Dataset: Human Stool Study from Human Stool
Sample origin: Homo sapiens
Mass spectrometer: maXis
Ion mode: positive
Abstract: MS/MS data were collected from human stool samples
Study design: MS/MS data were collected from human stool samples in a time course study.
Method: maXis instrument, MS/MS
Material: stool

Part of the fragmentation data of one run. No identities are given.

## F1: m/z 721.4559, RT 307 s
111.0499;27 / 113.0667;17 / 131.0768;12 / 133.0934;100 / 134.0973;11 / 137.0682;9 / 155.0778;19 / 157.0940;11 / 159.1040;11 / 175.1056;11 / 177.1215;58 / 180.1125;31 / 213.1342;12 / 283.1891;17 / 287.1634;13 / 331.1942;10 / 473.2397;16 / 718.4192;12

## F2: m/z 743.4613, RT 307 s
99.0495;22 / 113.0676;20 / 133.0931;100 / 155.0769;31 / 177.1196;41 / 180.1119;75 / 327.2177;21 / 349.2044;28 / 371.2522;21 / 437.2629;27 / 481.2866;30 / 482.2942;20 / 526.3173;20 / 569.3497;21 / 740.4404;92 / 740.9416;69 / 741.4381;76 / 741.9377;25

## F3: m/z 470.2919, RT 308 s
120.0885;5 / 126.0985;9 / 166.0967;17 / 167.0989;8 / 180.1127;13 / 272.1671;6 / 303.1867;4 / 328.1400;5 / 344.1926;7 / 345.2001;100 / 346.1465;10 / 346.2022;23 / 347.2047;9 / 470.2895;61

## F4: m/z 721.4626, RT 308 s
111.0510;15 / 113.0671;11 / 131.0788;11 / 133.0936;100 / 137.0690;25 / 155.0789;15 / 168.1117;13 / 177.1218;38 / 180.1116;26 / 199.1097;10 / 221.1501;11 / 239.1613;17 / 283.1904;12 / 287.1659;21 / 293.1973;10 / 305.1679;29 / 419.2561;13 / 718.9393;10

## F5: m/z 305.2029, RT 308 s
107.0545;8 / 108.0870;16 / 120.0869;20 / 121.0947;12 / 124.0823;12 / 126.0985;9 / 138.0977;12 / 152.0773;19 / 162.0988;15 / 164.0784;11 / 166.0938;10 / 168.1133;9 / 180.1117;100 / 181.1120;19 / 245.1792;15 / 259.1176;7 / 283.1595;7 / 286.1782;8

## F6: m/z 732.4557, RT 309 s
133.0928;100 / 155.0777;38 / 173.0894;32 / 177.1221;32 / 180.1126;49 / 181.0622;21 / 200.1505;19 / 239.1604;23 / 261.1475;34 / 331.1889;20 / 349.2039;21 / 393.2301;46 / 437.2596;22 / 481.2922;45 / 525.3138;29 / 569.3521;25 / 570.3484;23 / 613.3748;20

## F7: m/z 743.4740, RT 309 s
111.0511;12 / 113.0654;13 / 133.0941;100 / 136.0876;12 / 137.0679;15 / 139.0863;13 / 155.0781;29 / 177.1211;49 / 180.1099;30 / 195.1314;17 / 199.1085;12 / 221.1429;11 / 243.1413;16 / 287.1652;10 / 331.1936;10 / 525.3168;11 / 569.3364;15 / 740.9409;13

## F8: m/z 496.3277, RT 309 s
104.1115;12 / 125.0073;11 / 133.0933;9 / 137.0672;15 / 162.1017;7 / 166.0736;11 / 169.0801;6 / 175.0851;15 / 177.1245;9 / 180.1131;22 / 184.0835;100 / 206.0919;12 / 259.1123;9 / 266.1660;6 / 398.3560;6 / 475.3870;37 / 476.3913;16 / 478.3191;10

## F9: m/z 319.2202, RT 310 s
108.0857;29 / 122.1032;28 / 134.1033;28 / 135.1117;16 / 136.0828;18 / 138.0992;54 / 145.1116;24 / 150.0999;25 / 157.1100;18 / 162.1005;15 / 166.0962;16 / 176.1166;17 / 180.1118;26 / 183.1296;16 / 194.1273;100 / 195.1282;18 / 239.1905;43 / 259.1959;20

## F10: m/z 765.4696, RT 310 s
133.0935;13 / 137.0670;6 / 155.0782;10 / 173.0909;4 / 177.1207;7 / 180.1128;8 / 261.1479;6 / 303.1934;4 / 349.2002;5 / 393.2291;5 / 437.2648;4 / 481.2834;4 / 525.3174;5 / 762.4548;17 / 762.9578;13 / 763.4574;8 / 763.9565;6 / 765.4634;100

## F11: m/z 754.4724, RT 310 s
133.0928;100 / 144.0825;29 / 151.1059;15 / 168.1109;19 / 177.1216;20 / 180.1119;38 / 217.1178;21 / 243.1320;20 / 287.1638;23 / 305.1745;19 / 327.2178;18 / 349.2055;27 / 393.2329;31 / 481.2902;37 / 525.3199;29 / 569.3446;22 / 657.3918;15 / 722.4186;20

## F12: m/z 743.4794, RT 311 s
113.0655;16 / 131.0793;15 / 133.0937;100 / 134.0962;17 / 155.0773;42 / 177.1228;54 / 180.1123;32 / 199.1130;19 / 239.1629;15 / 243.1359;14 / 264.1254;13 / 298.1960;13 / 327.2329;13 / 391.1942;14 / 419.2541;18 / 423.1057;13 / 740.9327;16 / 741.4314;18

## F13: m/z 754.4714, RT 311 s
133.0951;100 / 134.0989;29 / 155.0787;53 / 177.1213;68 / 180.1108;95 / 261.1435;40 / 287.1614;23 / 293.2031;28 / 305.1838;25 / 331.1953;42 / 349.2046;25 / 437.2644;37 / 481.2874;45 / 525.3182;25 / 569.3552;29 / 597.3268;27 / 613.3758;31 / 722.4167;31

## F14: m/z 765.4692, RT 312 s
131.0785;16 / 133.0936;70 / 155.0791;23 / 157.0993;13 / 175.1066;15 / 177.1226;41 / 180.1115;26 / 199.1076;15 / 243.1362;15 / 293.1993;11 / 303.1512;12 / 437.2695;11 / 525.3232;15 / 613.3728;12 / 762.4601;27 / 762.9528;21 / 763.3712;13 / 765.4661;100

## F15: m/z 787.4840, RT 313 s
113.0656;6 / 133.0950;18 / 141.0629;5 / 155.0799;19 / 177.1214;13 / 180.1160;13 / 293.2033;5 / 331.1974;6 / 393.2410;6 / 450.2173;5 / 457.7248;6 / 481.2901;8 / 525.3170;7 / 613.3922;5 / 784.4644;14 / 784.9692;15 / 785.4772;18 / 787.4819;100

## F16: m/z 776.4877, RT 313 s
111.0490;19 / 133.0937;48 / 137.0677;21 / 139.0852;21 / 144.0845;25 / 155.0795;100 / 177.1201;68 / 180.1118;48 / 199.1097;25 / 287.1674;29 / 305.1788;24 / 349.2115;26 / 393.2280;20 / 437.2634;47 / 481.2896;25 / 525.3210;31 / 613.3740;25 / 774.3605;22

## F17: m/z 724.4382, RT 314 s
166.0956;3 / 180.1142;5 / 303.1840;3 / 307.1480;4 / 309.1617;3 / 345.2018;3 / 473.2422;4 / 474.2545;36 / 475.2581;9 / 599.3458;66 / 600.3483;30 / 601.3517;6 / 724.4365;100

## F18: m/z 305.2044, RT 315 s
108.0895;20 / 120.0873;8 / 121.0983;14 / 124.0846;11 / 136.1190;9 / 138.1005;21 / 149.0708;9 / 162.1011;13 / 166.0933;10 / 175.1213;7 / 177.1447;8 / 180.1124;100 / 181.1163;13 / 205.0855;11 / 214.1898;11 / 217.0926;8 / 245.1760;8 / 263.0985;16

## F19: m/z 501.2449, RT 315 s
120.0886;11 / 150.0648;58 / 152.0784;12 / 159.1010;24 / 168.1107;13 / 180.1125;48 / 193.0989;13 / 194.0914;19 / 209.1169;100 / 210.1237;29 / 249.1157;14 / 281.1455;36 / 319.1300;11 / 333.2026;90 / 334.2019;17 / 335.1607;15 / 345.1697;24 / 375.2225;24

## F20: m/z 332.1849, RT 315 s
136.0843;10 / 163.0885;5 / 166.0965;5 / 171.1286;5 / 191.0494;5 / 201.0964;4 / 210.1250;36 / 229.1527;6 / 232.1254;100 / 233.1268;10 / 234.1304;5 / 239.1537;5 / 257.1831;6 / 269.1754;4 / 301.1764;4 / 332.1839;37

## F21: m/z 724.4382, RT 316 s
130.0950;3 / 155.0794;3 / 166.0970;6 / 168.1101;4 / 180.1129;11 / 181.1149;3 / 307.1472;5 / 309.1592;3 / 430.3499;4 / 470.2955;4 / 474.2519;36 / 475.2553;8 / 599.3456;56 / 599.4327;3 / 600.3484;19 / 601.3472;9 / 721.4330;5 / 724.4361;100

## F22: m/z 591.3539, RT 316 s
180.1131;50 / 272.1662;13 / 298.1850;48 / 299.1896;19 / 303.1888;13 / 316.1363;17 / 343.1883;100 / 344.1937;62 / 345.2008;52 / 346.2040;12 / 466.2637;63 / 467.2712;28 / 468.1847;15 / 468.2764;65 / 469.2813;12 / 470.2904;48 / 471.2977;15 / 591.3568;70

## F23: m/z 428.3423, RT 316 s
120.0874;30 / 124.0828;25 / 128.0793;26 / 137.0689;23 / 145.1092;19 / 147.0561;31 / 156.1080;20 / 166.0926;34 / 177.0639;28 / 180.1126;100 / 181.1113;20 / 277.1077;23 / 283.1722;20 / 293.1014;21 / 302.1594;38 / 303.1559;26 / 383.2376;22 / 428.3422;49

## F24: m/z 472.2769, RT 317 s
124.0838;5 / 168.0759;7 / 180.1141;100 / 181.1172;12 / 303.1902;17 / 347.1834;15

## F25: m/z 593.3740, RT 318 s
166.0973;6 / 180.1138;5 / 343.1884;52 / 344.1961;100 / 345.2032;67 / 346.2059;17 / 466.2654;4 / 468.2807;85 / 469.2853;34 / 470.2954;46 / 471.2984;11 / 591.3568;7 / 593.3738;84

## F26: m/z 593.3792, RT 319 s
166.0983;6 / 343.1916;40 / 344.1999;96 / 345.2069;70 / 346.2092;12 / 468.2845;18 / 469.2910;15 / 470.3018;100 / 471.3035;19 / 593.3795;33

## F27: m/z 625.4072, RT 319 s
180.1146;6 / 301.1762;16 / 329.1741;7 / 343.1906;18 / 344.1982;45 / 345.2005;11 / 468.2845;100 / 469.2881;34 / 470.2924;7 / 593.3781;67 / 594.3801;28 / 595.3817;5

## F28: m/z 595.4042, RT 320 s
126.1010;9 / 166.0989;17 / 180.1154;9 / 285.1812;4 / 303.1936;6 / 343.1913;19 / 344.1998;57 / 345.2100;84 / 346.2115;40 / 347.2126;5 / 468.2858;7 / 469.2911;7 / 470.3069;100 / 471.3066;84 / 472.3076;11 / 593.3796;12 / 595.3998;73

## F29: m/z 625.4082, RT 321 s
180.1149;10 / 289.1777;5 / 301.1769;16 / 329.1751;9 / 343.1914;18 / 344.1987;50 / 345.2012;12 / 468.2857;100 / 469.2887;39 / 470.2925;8 / 593.3798;72 / 594.3811;30 / 595.3865;9

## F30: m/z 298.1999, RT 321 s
124.0845;17 / 126.1006;29 / 152.0814;31 / 166.0981;59 / 178.0984;20 / 180.1157;25 / 198.1307;15 / 211.1393;32 / 212.1463;26 / 213.1541;38 / 225.1555;27 / 226.1606;13 / 227.1698;13 / 269.1495;15 / 271.1634;24 / 272.1704;32 / 285.1811;100 / 286.1863;20

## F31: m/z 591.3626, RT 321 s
166.0988;8 / 180.1153;4 / 343.1921;21 / 344.2002;57 / 345.2091;72 / 468.2851;8 / 469.2927;8 / 470.3052;100

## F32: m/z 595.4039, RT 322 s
126.1001;10 / 166.0978;22 / 180.1139;9 / 303.1911;7 / 343.1890;7 / 344.1968;20 / 345.2082;80 / 346.2093;43 / 347.2104;5 / 470.3041;100 / 471.0158;6 / 471.3040;85 / 472.3044;15 / 593.3741;4 / 595.3964;78

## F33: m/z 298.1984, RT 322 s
124.0839;18 / 126.1002;48 / 148.0845;14 / 152.0812;28 / 160.0856;15 / 166.0976;86 / 178.0977;21 / 180.1136;27 / 198.1288;15 / 211.1384;33 / 212.1442;29 / 213.1520;33 / 225.1536;43 / 226.1608;19 / 271.1626;31 / 272.1695;32 / 285.1790;100 / 286.1831;25

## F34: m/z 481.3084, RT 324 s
145.1096;57 / 157.1096;45 / 159.1255;50 / 161.1410;44 / 171.1261;52 / 173.1421;57 / 187.1588;64 / 233.1672;68 / 243.1519;65 / 309.2031;73 / 315.2505;100 / 323.2193;52 / 327.2155;62 / 339.2512;49 / 351.2173;44 / 369.2281;56 / 375.2751;67 / 385.2603;61

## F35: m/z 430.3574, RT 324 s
128.0774;22 / 133.1077;7 / 137.0676;6 / 147.1231;12 / 161.1445;12 / 171.1010;6 / 180.1131;10 / 189.1377;6 / 200.1218;7 / 215.1188;9 / 255.2272;7 / 273.2364;7 / 275.2193;6 / 299.1125;7 / 303.1711;6 / 412.3052;8 / 428.2046;6 / 430.3553;100

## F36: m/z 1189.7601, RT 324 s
470.2942;5 / 593.3757;4 / 595.3848;100 / 596.3873;41 / 597.3898;10

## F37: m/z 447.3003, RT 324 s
128.0781;18 / 161.1417;4 / 430.3580;100 / 431.3612;30 / 432.3651;4

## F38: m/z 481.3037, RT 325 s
145.1082;57 / 159.1240;62 / 161.1401;44 / 171.1244;40 / 173.1407;62 / 187.1569;56 / 213.1378;40 / 227.1527;45 / 233.1636;52 / 243.1488;57 / 245.1666;47 / 303.1740;43 / 309.1986;63 / 315.2466;100 / 325.2313;41 / 339.2479;41 / 375.2712;55 / 385.2566;55

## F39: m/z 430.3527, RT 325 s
126.0987;4 / 128.0774;29 / 129.0762;7 / 131.0904;5 / 137.0613;4 / 140.1155;5 / 147.1249;3 / 159.1230;3 / 161.1388;9 / 180.1080;11 / 199.1555;5 / 246.1333;4 / 253.1158;3 / 255.2253;4 / 273.2358;4 / 307.1555;4 / 414.2357;6 / 430.3527;100

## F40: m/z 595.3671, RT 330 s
166.0904;6 / 344.1811;6 / 345.1908;59 / 346.1934;14 / 470.2787;100 / 471.2804;27 / 472.2826;5 / 595.3657;59

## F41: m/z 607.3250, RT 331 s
108.0813;8 / 124.0779;10 / 180.1052;100 / 181.1077;9 / 255.1532;9 / 257.1666;24 / 297.1321;7 / 301.1581;12 / 303.1759;40 / 304.1844;12 / 315.1415;51 / 316.1418;14 / 464.2270;12 / 466.2487;8 / 467.2303;9 / 468.2564;10 / 482.2374;12 / 483.2315;9

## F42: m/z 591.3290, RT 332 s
166.0880;6 / 180.1031;5 / 343.1707;7 / 344.1782;18 / 345.1872;64 / 468.2548;4 / 470.2740;100

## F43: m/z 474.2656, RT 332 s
108.0823;12 / 126.0937;9 / 138.0942;4 / 150.0937;12 / 153.0564;9 / 163.0406;6 / 168.0700;5 / 168.1040;62 / 169.1084;8 / 180.1044;100 / 181.0523;19 / 181.1058;17 / 233.1736;4 / 275.1827;5 / 293.1906;11 / 347.1656;6

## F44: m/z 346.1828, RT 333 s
101.0606;9 / 133.1035;4 / 162.0940;7 / 222.1140;5 / 246.1301;100 / 247.1311;16 / 346.1828;65

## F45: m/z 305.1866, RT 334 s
107.0747;4 / 110.0947;4 / 120.0820;12 / 121.0905;4 / 124.0733;10 / 134.0957;5 / 138.0928;7 / 159.1197;6 / 162.0956;6 / 164.0692;6 / 180.1019;100 / 181.1044;15 / 182.1130;6 / 204.0625;4 / 223.1458;4

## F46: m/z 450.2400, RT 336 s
128.0706;21 / 161.1326;5 / 180.1017;5 / 255.2097;8 / 273.2240;5 / 310.1316;9 / 325.1552;100 / 326.1583;27 / 327.1378;7 / 430.3334;92 / 431.3372;34 / 432.3424;6 / 450.2375;9

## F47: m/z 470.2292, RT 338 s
180.1017;26 / 303.1665;5 / 345.1439;100 / 346.1466;27 / 347.1530;8

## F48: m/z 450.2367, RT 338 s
110.0715;27 / 128.0697;19 / 156.0767;16 / 161.1305;9 / 180.1007;8 / 255.2106;10 / 273.2192;9 / 309.1201;6 / 310.1301;7 / 325.1532;56 / 326.1573;14 / 327.1313;26 / 328.1403;10 / 406.3060;20 / 429.3199;34 / 430.3292;100 / 431.3334;47 / 432.3373;10

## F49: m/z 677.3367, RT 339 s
126.0932;57 / 166.0832;40 / 180.0990;100 / 273.1576;36 / 293.1830;43 / 306.0992;48 / 323.1620;58 / 324.1075;95 / 325.1283;34 / 335.1620;39 / 353.1682;87 / 384.1891;36 / 387.1965;42 / 417.1953;33 / 428.3122;54 / 430.3279;57 / 518.2383;35 / 550.2814;34

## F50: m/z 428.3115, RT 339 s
108.0810;16 / 114.0693;15 / 121.0608;14 / 128.0694;22 / 144.0785;19 / 161.1300;30 / 168.1015;16 / 180.0980;38 / 187.0604;15 / 191.1091;17 / 193.0599;15 / 202.0794;13 / 255.2092;19 / 273.2180;26 / 304.1135;16 / 366.2042;20 / 367.1142;15 / 428.3132;100

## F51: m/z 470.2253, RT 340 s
105.0667;11 / 126.0871;9 / 137.0581;15 / 148.0756;8 / 150.0900;13 / 168.0984;17 / 180.0992;100 / 181.0454;17 / 181.1002;10 / 273.1239;10 / 275.1664;9 / 303.1675;28 / 337.0763;10 / 345.1396;95 / 346.1460;34 / 347.1512;18 / 468.2556;8 / 468.3003;9

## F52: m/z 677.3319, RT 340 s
126.0887;36 / 166.0806;32 / 168.0997;48 / 180.0992;100 / 181.1318;32 / 222.0714;37 / 293.1822;32 / 303.1682;50 / 324.1041;62 / 325.1061;49 / 331.1609;27 / 335.1551;64 / 351.1577;34 / 353.1654;32 / 384.1858;27 / 387.1859;29 / 500.2326;34 / 625.3203;30

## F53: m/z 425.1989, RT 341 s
118.0643;10 / 134.0944;5 / 144.0816;4 / 164.0699;7 / 168.1007;4 / 168.1355;7 / 180.0980;6 / 190.0829;60 / 191.0866;12 / 192.0868;5 / 217.0806;5 / 257.1597;9 / 351.1644;100 / 352.1667;23 / 353.1711;6 / 425.1997;13

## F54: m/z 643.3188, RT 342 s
126.0889;45 / 166.0839;33 / 168.0999;30 / 173.0732;28 / 180.0980;100 / 182.1154;20 / 184.0938;29 / 293.1823;31 / 303.1634;67 / 321.1346;27 / 360.1360;22 / 393.1701;20 / 482.2206;20 / 491.0977;19 / 498.2118;22 / 500.2368;24 / 502.2427;32 / 519.2279;20

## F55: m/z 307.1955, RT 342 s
122.0944;75 / 123.0978;7 / 126.0885;6 / 136.1091;4 / 164.1031;15 / 182.1137;100 / 183.1161;12 / 247.1752;17

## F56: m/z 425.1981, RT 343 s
117.0671;8 / 117.0874;5 / 118.0632;15 / 118.0823;7 / 131.0697;11 / 144.0766;8 / 146.0928;7 / 162.0850;5 / 164.0656;17 / 180.0965;8 / 182.1106;5 / 190.0816;79 / 191.0876;17 / 300.1801;7 / 351.1615;100 / 351.2137;9 / 352.1645;24 / 425.1936;9

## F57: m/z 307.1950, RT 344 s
122.0939;76 / 123.0972;7 / 126.0878;6 / 136.1076;4 / 164.1023;15 / 182.1128;100 / 183.1152;9 / 247.1732;14

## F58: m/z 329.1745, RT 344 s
107.0437;6 / 108.0772;6 / 122.0936;6 / 138.0883;7 / 140.1021;6 / 145.0584;5 / 148.0677;21 / 149.0953;6 / 152.0923;5 / 156.0914;6 / 164.0652;10 / 169.0968;6 / 174.0155;5 / 182.1139;7 / 220.0561;10 / 256.0833;6 / 264.1852;6 / 329.1731;100

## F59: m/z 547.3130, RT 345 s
168.0966;6 / 180.0960;20 / 225.1300;7 / 255.1396;5 / 271.1339;10 / 272.1450;47 / 273.1465;11 / 297.1496;27 / 298.1584;100 / 299.1620;18 / 303.1614;5 / 420.2156;8 / 421.2200;7 / 422.2321;54 / 423.2370;18 / 424.2372;9 / 545.2993;9 / 547.3132;44

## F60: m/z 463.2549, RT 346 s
108.0798;29 / 133.0692;34 / 135.0759;27 / 160.0647;35 / 166.0818;46 / 167.0910;32 / 171.1082;47 / 179.0897;27 / 180.0960;100 / 181.0916;35 / 182.1073;36 / 293.1108;28 / 296.1517;35 / 297.1317;30 / 390.6572;27 / 428.2885;27 / 445.3076;31 / 463.2507;29

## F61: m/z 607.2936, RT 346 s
124.0714;5 / 180.0955;100 / 181.0983;13 / 301.1414;6 / 303.1604;46 / 304.1633;9 / 315.1240;6 / 317.1385;8 / 347.1462;4 / 482.2124;6

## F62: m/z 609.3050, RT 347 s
124.0719;5 / 180.0950;100 / 181.0972;18 / 182.0746;5 / 303.1593;51 / 304.1613;10 / 305.1674;4 / 317.1375;10 / 347.1458;6

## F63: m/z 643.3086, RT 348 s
126.0856;33 / 150.0825;32 / 155.0653;42 / 168.0958;34 / 180.0935;100 / 275.1695;26 / 289.1439;28 / 303.1584;60 / 304.1583;26 / 305.1752;29 / 329.1611;23 / 333.1629;26 / 357.1433;24 / 433.1868;24 / 466.2202;28 / 482.2138;33 / 501.2271;28 / 643.3182;32

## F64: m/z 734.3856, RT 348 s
126.0841;18 / 141.0475;18 / 155.0645;24 / 168.0940;23 / 173.0698;22 / 180.0949;100 / 295.1363;18 / 305.1364;32 / 305.1653;19 / 329.1656;17 / 425.1902;35 / 426.1942;17 / 430.2582;17 / 431.2566;16 / 434.1974;16 / 442.2138;69 / 443.2193;22 / 731.3017;23

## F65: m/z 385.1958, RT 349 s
158.0902;14 / 180.0953;6 / 200.0984;5 / 201.1057;9 / 260.1160;100 / 261.1190;13

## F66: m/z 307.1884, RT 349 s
105.0654;4 / 107.0705;5 / 108.0756;7 / 122.0911;70 / 123.0950;6 / 126.0858;7 / 136.0701;6 / 136.1070;5 / 138.0852;8 / 164.0988;17 / 180.0935;20 / 182.1095;100 / 183.1107;10 / 247.1695;20 / 248.1720;5

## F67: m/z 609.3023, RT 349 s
124.0705;4 / 180.0937;100 / 181.0975;13 / 182.0750;4 / 301.1418;5 / 303.1572;44 / 304.1607;10 / 317.1349;8 / 347.1459;4

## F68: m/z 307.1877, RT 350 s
105.0669;5 / 108.0762;5 / 121.0822;7 / 122.0910;89 / 123.0956;9 / 126.0857;9 / 136.0694;7 / 138.0844;8 / 164.0615;6 / 164.0989;12 / 165.0809;4 / 180.0937;20 / 181.0963;7 / 182.1091;100 / 183.1096;16 / 247.1690;25 / 248.1686;4

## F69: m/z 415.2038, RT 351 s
107.0820;6 / 108.0757;27 / 123.0388;23 / 126.0848;5 / 147.1113;5 / 150.0828;24 / 166.0785;17 / 168.0940;100 / 169.0979;15 / 170.0985;6 / 180.0928;13 / 230.1108;12 / 232.0861;7 / 275.1643;10 / 290.1244;12 / 291.1245;6 / 292.1078;7 / 293.1726;11

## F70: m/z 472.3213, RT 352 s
135.0747;25 / 147.0734;25 / 147.1080;39 / 149.0913;21 / 149.1247;22 / 159.1101;17 / 161.1247;47 / 166.0797;23 / 180.0938;82 / 183.1032;18 / 255.1965;49 / 273.2096;100 / 274.2112;28 / 287.1254;27 / 345.1290;28 / 347.1450;28 / 383.2732;19 / 412.2994;24

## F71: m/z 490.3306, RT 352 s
135.0744;38 / 147.0734;12 / 147.1097;11 / 149.0892;23 / 161.0884;7 / 161.1246;38 / 162.1282;9 / 180.0922;8 / 253.1854;7 / 255.1988;42 / 273.2092;100 / 274.2111;22 / 383.2762;19 / 395.2787;13 / 412.3023;42 / 413.3080;15 / 443.2959;21 / 444.2982;9

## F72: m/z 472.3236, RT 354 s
107.0796;32 / 130.0654;19 / 135.0740;18 / 136.1146;21 / 149.0869;19 / 150.0841;24 / 159.1097;24 / 168.0937;34 / 169.0605;19 / 180.0952;100 / 211.1488;19 / 219.1725;23 / 230.1040;20 / 247.1411;18 / 303.1520;20 / 345.1288;22 / 345.1559;23 / 347.1504;20

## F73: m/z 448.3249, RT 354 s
128.0655;8 / 133.0956;4 / 140.1006;7 / 147.1117;4 / 156.0973;8 / 161.1266;13 / 165.0845;5 / 168.0968;5 / 171.0738;4 / 255.1991;11 / 273.2095;35 / 274.2126;8 / 325.1415;22 / 383.2780;5 / 412.3094;6 / 430.3159;100 / 431.3174;28 / 448.3247;14

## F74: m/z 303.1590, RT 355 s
110.0562;14 / 120.0769;29 / 124.0711;13 / 125.0795;12 / 126.0849;20 / 134.0925;21 / 136.0706;31 / 138.0840;15 / 162.0841;9 / 164.0633;43 / 165.0670;8 / 179.0845;18 / 180.0941;100 / 181.0996;15 / 182.0724;9 / 182.1075;9 / 244.0850;15 / 287.1293;10
